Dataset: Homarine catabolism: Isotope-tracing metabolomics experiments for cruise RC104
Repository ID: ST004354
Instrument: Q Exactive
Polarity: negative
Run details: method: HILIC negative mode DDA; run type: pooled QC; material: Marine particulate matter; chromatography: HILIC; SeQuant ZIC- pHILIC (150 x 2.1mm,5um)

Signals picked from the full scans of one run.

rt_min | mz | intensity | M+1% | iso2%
22.65 | 123.726 | 1.3e4 | - | -
22.65 | 115.005 | 1.2e4 | - | -
22.68 | 61.017 | 8.3e4 | - | -
22.70 | 150.958 | 4.3e4 | - | -
22.70 | 88.003 | 1.5e4 | - | -
22.72 | 257.947 | 2.4e4 | - | -
22.72 | 61.026 | 2.4e4 | - | -
22.72 | 195.947 | 1.6e4 | - | -
22.72 | 212.123 | 1.5e4 | - | -
22.72 | 148.062 | 1.4e4 | - | -
22.74 | 230.967 | 3.5e4 | - | -
22.74 | 157.011 | 1.8e4 | - | -
22.76 | 114.055 | 1.7e4 | - | -
22.76 | 96.032 | 1.3e4 | - | -
22.81 | 214.933 | 2.1e4 | - | -
22.81 | 249.966 | 1.6e4 | - | -
22.81 | 136.939 | 1.3e4 | - | -
22.81 | 105.935 | 1.3e4 | - | -
22.83 | 228.069 | 2.1e4 | - | -
22.83 | 149.071 | 1.3e4 | - | -
22.85 | 220.944 | 2.0e4 | - | -
22.85 | 157.011 | 1.9e4 | - | -
22.85 | 146.046 | 1.8e4 | - | -
22.85 | 137.071 | 1.6e4 | - | -
22.88 | 118.008 | 3.5e4 | - | -
22.90 | 210.078 | 2.7e4 | - | -
22.90 | 61.998 | 2.4e4 | - | -
22.90 | 230.954 | 2.3e4 | - | -
22.90 | 209.067 | 2.1e4 | - | -
22.90 | 243.100 | 1.8e4 | - | -
22.90 | 246.099 | 1.8e4 | - | -
22.90 | 226.073 | 1.7e4 | - | -
22.90 | 250.963 | 1.6e4 | - | -
22.90 | 172.969 | 1.5e4 | - | -
22.90 | 234.099 | 1.5e4 | - | -
22.90 | 126.066 | 1.4e4 | - | -
22.92 | 61.003 | 2.3e4 | - | -
22.92 | 185.082 | 2.3e4 | - | -
22.92 | 255.923 | 2.2e4 | - | -
22.92 | 143.914 | 1.6e4 | - | -
22.92 | 124.059 | 1.5e4 | - | -
22.92 | 142.061 | 1.5e4 | - | -
22.92 | 230.104 | 1.5e4 | - | -
22.92 | 144.019 | 1.4e4 | - | -
22.92 | 147.019 | 1.3e4 | - | -
22.92 | 140.034 | 1.2e4 | - | -
22.94 | 208.949 | 4.2e4 | - | -
22.94 | 264.910 | 2.4e4 | - | -
22.94 | 169.051 | 2.0e4 | - | -
22.94 | 123.066 | 1.8e4 | - | -
22.94 | 61.020 | 1.7e4 | - | -
22.94 | 256.922 | 1.6e4 | - | -
22.96 | 264.412 | 1.9e4 | - | -
22.96 | 221.943 | 1.4e4 | - | -
22.96 | 146.096 | 1.3e4 | - | -
22.98 | 251.921 | 2.1e4 | - | -
22.98 | 311.896 | 2.1e4 | - | -
22.98 | 319.885 | 1.5e4 | - | -
22.98 | 155.035 | 1.4e4 | - | -
23.00 | 61.036 | 4.3e4 | - | -
23.00 | 212.132 | 3.4e4 | - | -
23.00 | 116.019 | 3.0e4 | - | -
23.03 | 255.233 | 7.8e4 | - | -
23.03 | 61.004 | 2.1e4 | - | -
23.03 | 225.089 | 1.8e4 | - | -
23.03 | 199.170 | 1.3e4 | - | -
23.05 | 262.912 | 2.2e4 | - | -
23.05 | 61.009 | 1.6e4 | - | -
23.09 | 208.949 | 3.7e4 | - | -
23.09 | 84.021 | 1.6e4 | - | -
23.09 | 156.939 | 1.4e4 | - | -
23.11 | 61.115 | 9.5e4 | - | -
23.11 | 255.100 | 2.0e4 | - | -
23.11 | 349.381 | 1.7e4 | - | -
23.11 | 199.073 | 1.5e4 | - | -
23.11 | 204.052 | 1.5e4 | - | -
23.14 | 61.017 | 7.7e4 | - | -
23.14 | 212.236 | 2.5e4 | - | -
23.14 | 107.060 | 1.9e4 | - | -
23.14 | 170.046 | 1.9e4 | - | -
23.14 | 126.038 | 1.7e4 | - | -
23.14 | 241.084 | 1.7e4 | - | -
23.14 | 110.036 | 1.6e4 | - | -
23.17 | 255.233 | 8.0e4 | - | -
23.17 | 152.983 | 5.5e4 | - | -
23.17 | 220.083 | 2.1e4 | - | -
23.19 | 207.952 | 4.0e4 | - | -
23.19 | 274.945 | 2.5e4 | - | -
23.19 | 194.969 | 1.9e4 | - | -
23.19 | 264.412 | 1.6e4 | - | -
23.21 | 61.003 | 2.1e4 | - | -
23.21 | 215.993 | 1.9e4 | - | -
23.21 | 120.027 | 1.5e4 | - | -
23.21 | 157.011 | 1.3e4 | - | -
23.23 | 208.949 | 3.9e4 | - | -
23.23 | 348.880 | 1.4e4 | - | -
23.26 | 211.279 | 4.1e4 | - | -
23.26 | 250.922 | 2.8e4 | - | -
23.26 | 138.913 | 2.5e4 | - | -
23.26 | 99.007 | 1.9e4 | - | -
